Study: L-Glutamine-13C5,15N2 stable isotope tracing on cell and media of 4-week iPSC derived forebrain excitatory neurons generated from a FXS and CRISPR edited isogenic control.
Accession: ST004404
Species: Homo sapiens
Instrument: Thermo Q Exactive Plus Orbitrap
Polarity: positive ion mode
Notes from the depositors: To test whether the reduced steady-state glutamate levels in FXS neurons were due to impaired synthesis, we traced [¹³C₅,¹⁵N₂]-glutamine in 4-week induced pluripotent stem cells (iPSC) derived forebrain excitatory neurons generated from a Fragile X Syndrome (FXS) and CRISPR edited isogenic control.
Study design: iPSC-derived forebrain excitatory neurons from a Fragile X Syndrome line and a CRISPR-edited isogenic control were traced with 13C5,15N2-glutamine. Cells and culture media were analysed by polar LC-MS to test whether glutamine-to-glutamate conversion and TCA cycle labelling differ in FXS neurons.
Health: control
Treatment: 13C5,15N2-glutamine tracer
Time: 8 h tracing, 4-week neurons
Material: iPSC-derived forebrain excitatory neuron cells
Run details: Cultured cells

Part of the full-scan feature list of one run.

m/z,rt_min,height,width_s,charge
226.045,6.78,1.9e6,17,1
277.083,6.78,1.8e6,11,1
255.101,6.80,2.0e6,11,1
114.092,6.83,1.0e6,71,-
74.097,6.85,7.9e6,23,-
111.092,6.85,1.9e6,13,-
130.159,6.87,1.8e6,9,-
104.071,6.87,1.7e6,16,-
127.087,6.87,1.3e6,9,-
122.081,6.95,2.1e7,13,1
104.071,6.95,2.1e6,13,1
127.087,6.95,1.3e6,11,-
88.076,6.97,4.6e6,17,-
162.112,6.99,1.9e8,7,1
130.159,6.99,2.0e6,21,-
256.119,7.02,1.4e6,13,1
123.041,7.02,9.3e5,51,1
162.107,7.07,1.1e6,13,-
147.113,7.11,1.4e6,64,-
224.113,7.11,1.1e6,14,-
210.017,7.14,1.1e6,10,1
166.053,7.16,1.9e7,14,1
188.035,7.16,5.1e6,11,1
149.027,7.16,2.4e6,13,-
127.087,7.16,1.2e6,13,-
86.097,7.21,1.2e6,9,-
74.097,7.23,7.5e6,14,-
98.072,7.23,9.0e5,40,-
255.101,7.26,2.3e7,9,1
113.108,7.26,3.9e6,16,-
277.083,7.26,1.0e6,10,1
212.095,7.28,2.4e7,20,1
350.088,7.28,1.7e6,16,1
86.097,7.30,1.1e6,7,-
328.106,7.33,1.5e7,11,1
74.097,7.33,6.5e6,7,-
310.095,7.33,3.7e6,10,1
168.077,7.33,3.6e6,10,1
264.108,7.40,2.2e7,10,1
246.097,7.40,3.0e6,9,1
